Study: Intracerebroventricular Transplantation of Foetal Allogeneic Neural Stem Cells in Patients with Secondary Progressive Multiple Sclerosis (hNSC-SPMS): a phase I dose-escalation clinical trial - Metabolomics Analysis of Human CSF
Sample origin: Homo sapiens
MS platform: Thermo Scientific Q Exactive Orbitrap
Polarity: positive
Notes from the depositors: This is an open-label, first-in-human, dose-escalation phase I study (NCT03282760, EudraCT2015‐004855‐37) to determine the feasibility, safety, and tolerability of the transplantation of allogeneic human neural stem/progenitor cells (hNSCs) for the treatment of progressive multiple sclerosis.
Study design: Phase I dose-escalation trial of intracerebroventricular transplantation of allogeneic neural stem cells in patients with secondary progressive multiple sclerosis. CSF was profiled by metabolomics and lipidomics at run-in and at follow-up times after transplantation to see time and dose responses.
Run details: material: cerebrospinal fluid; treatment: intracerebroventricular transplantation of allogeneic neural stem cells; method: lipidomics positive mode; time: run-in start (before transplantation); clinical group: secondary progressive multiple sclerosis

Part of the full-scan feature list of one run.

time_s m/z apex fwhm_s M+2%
186 265.1750 1.7e4 14 -
186 156.1021 1.6e4 22 -
187 199.9992 1.4e5 70 -
187 265.1681 9.4e4 46 -
187 326.0937 9.0e4 34 -
187 158.0127 8.8e4 62 -
187 342.0713 7.8e4 35 -
187 221.0872 4.7e4 48 -
187 205.0858 4.2e4 121 -
187 184.0569 3.6e4 44 -
187 158.9725 3.0e4 39 -
187 244.0607 2.7e4 43 -
187 547.2249 2.4e4 111 -
187 317.0222 2.4e4 25 -
187 610.1841 2.3e4 21 -
187 200.0232 2.3e4 22 -
187 459.2855 1.9e4 9 -
187 183.0480 1.9e4 9 -
187 186.1490 1.7e4 12 -
189 142.0350 5.8e4 52 -
189 177.0799 5.7e4 48 -
189 183.0616 5.5e4 55 -
189 303.1140 3.6e4 30 -
189 160.0168 2.6e4 57 -
189 221.1599 2.5e4 37 -
189 197.1287 1.9e4 12 -
190 361.1022 1.3e5 37 -
190 264.1722 1.0e5 48 -
190 788.6158 5.7e4 5 -
190 185.0858 4.0e4 63 -
190 279.1118 2.8e4 50 -
190 244.1144 2.7e4 34 -
190 377.0797 2.2e4 31 -
190 217.0750 1.9e4 23 -
190 273.1675 1.9e4 22 -
191 721.5067 2.6e5 8 15
191 203.0879 1.7e5 43 -
191 177.0435 1.6e5 50 -
191 750.5583 1.2e5 8 -
191 159.0328 8.7e4 47 -
